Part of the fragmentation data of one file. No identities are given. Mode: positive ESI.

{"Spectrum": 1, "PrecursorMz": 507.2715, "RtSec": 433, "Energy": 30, "ions": [[64.906, 0.01], [67.055, 0.01], [69.070, 0.01], [95.086, 0.01], [96.089, 0.01], [267.287, 0.01], [268.291, 0.01], [304.329, 0.01], [429.838, 0.01], [507.272, 1.00]]}

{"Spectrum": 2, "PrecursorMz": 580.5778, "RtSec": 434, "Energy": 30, "ions": [[59.061, 1.00], [303.496, 0.03]]}

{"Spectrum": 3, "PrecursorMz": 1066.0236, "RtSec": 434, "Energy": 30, "ions": [[544.506, 1.00]]}

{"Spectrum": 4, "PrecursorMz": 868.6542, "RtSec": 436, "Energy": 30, "ions": [[86.097, 0.15], [125.000, 0.08], [184.073, 1.00], [810.601, 0.38]]}

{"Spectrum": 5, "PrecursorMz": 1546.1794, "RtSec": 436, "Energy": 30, "ions": [[125.000, 0.11], [171.794, 0.03], [184.073, 1.00], [760.585, 0.07], [786.601, 0.07], [1546.179, 0.73]]}

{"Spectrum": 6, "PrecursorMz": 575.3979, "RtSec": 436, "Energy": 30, "ions": [[59.061, 1.00]]}

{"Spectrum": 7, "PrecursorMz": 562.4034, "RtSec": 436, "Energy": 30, "ions": [[57.071, 0.11], [251.047, 0.56], [307.109, 0.55], [363.172, 1.00], [419.234, 0.39], [475.297, 0.81], [517.344, 0.22], [562.402, 0.06]]}

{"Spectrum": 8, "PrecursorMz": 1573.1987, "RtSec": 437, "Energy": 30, "ions": [[125.000, 0.12], [174.685, 0.03], [184.073, 1.00], [786.601, 0.19], [1573.198, 0.13]]}

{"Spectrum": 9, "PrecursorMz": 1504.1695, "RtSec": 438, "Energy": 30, "ions": [[125.000, 0.11], [167.127, 0.03], [184.073, 1.00], [718.574, 0.06], [786.602, 0.06], [1504.169, 0.55]]}

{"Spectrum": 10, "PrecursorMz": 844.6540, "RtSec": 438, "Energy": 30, "ions": [[60.081, 0.03], [86.097, 0.17], [125.000, 0.07], [184.073, 1.00], [786.601, 0.30]]}

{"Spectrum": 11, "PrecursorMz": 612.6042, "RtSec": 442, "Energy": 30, "ions": [[59.061, 1.00]]}

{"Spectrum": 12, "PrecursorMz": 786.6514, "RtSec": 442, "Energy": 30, "ions": [[60.081, 0.04], [86.097, 0.17], [125.000, 0.09], [184.073, 1.00]]}

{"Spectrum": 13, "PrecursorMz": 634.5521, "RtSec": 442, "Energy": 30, "ions": [[59.061, 1.00], [303.484, 0.03]]}

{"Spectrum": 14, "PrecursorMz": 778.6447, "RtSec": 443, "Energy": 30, "ions": [[81.071, 0.03], [86.097, 0.12], [125.000, 0.06], [184.073, 1.00], [185.077, 0.05], [389.305, 0.07], [390.276, 0.03], [524.361, 0.03], [637.556, 0.03], [720.590, 0.24]]}

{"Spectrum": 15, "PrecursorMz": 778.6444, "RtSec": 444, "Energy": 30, "ions": [[57.071, 0.03], [60.081, 0.03], [71.086, 0.03], [86.097, 0.14], [125.000, 0.07], [184.073, 1.00], [185.077, 0.04], [637.555, 0.09], [720.590, 0.28]]}

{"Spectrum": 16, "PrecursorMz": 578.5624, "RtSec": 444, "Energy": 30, "ions": [[59.061, 1.00], [520.508, 0.02]]}

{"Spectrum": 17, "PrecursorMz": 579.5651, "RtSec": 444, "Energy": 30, "ions": [[59.061, 1.00], [60.064, 0.06], [282.280, 0.03], [520.508, 0.03], [521.512, 0.03]]}

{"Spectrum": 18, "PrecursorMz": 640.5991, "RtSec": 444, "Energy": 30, "ions": [[59.061, 1.00]]}

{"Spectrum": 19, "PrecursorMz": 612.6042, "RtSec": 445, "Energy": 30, "ions": [[59.061, 1.00]]}

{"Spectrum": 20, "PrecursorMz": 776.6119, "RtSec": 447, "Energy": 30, "ions": [[60.081, 0.03], [86.097, 0.15], [125.000, 0.07], [184.073, 1.00], [385.273, 0.05], [496.339, 0.05], [522.355, 0.16], [718.574, 0.04], [744.590, 0.06], [776.610, 0.03]]}

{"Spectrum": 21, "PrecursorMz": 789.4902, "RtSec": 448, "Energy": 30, "ions": [[59.061, 1.00], [184.073, 0.02], [789.490, 0.02]]}

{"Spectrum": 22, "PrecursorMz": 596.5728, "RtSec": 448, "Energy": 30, "ions": [[59.061, 1.00]]}

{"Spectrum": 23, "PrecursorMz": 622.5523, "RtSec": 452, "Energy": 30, "ions": [[59.061, 1.00]]}

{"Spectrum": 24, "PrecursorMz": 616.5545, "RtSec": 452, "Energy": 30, "ions": [[59.061, 1.00]]}

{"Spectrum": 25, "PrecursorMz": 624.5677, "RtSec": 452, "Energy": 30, "ions": [[59.061, 1.00]]}

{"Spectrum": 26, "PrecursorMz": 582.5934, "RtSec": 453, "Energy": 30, "ions": [[59.061, 1.00]]}

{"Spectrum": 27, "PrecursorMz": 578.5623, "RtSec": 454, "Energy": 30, "ions": [[59.061, 1.00]]}

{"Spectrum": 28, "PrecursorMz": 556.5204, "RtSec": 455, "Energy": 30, "ions": [[59.061, 1.00]]}

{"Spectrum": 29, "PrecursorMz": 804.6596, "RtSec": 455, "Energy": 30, "ions": [[60.081, 0.03], [86.097, 0.14], [125.000, 0.07], [184.073, 1.00], [746.605, 0.32]]}

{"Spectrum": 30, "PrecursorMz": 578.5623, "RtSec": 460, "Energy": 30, "ions": [[59.061, 1.00]]}
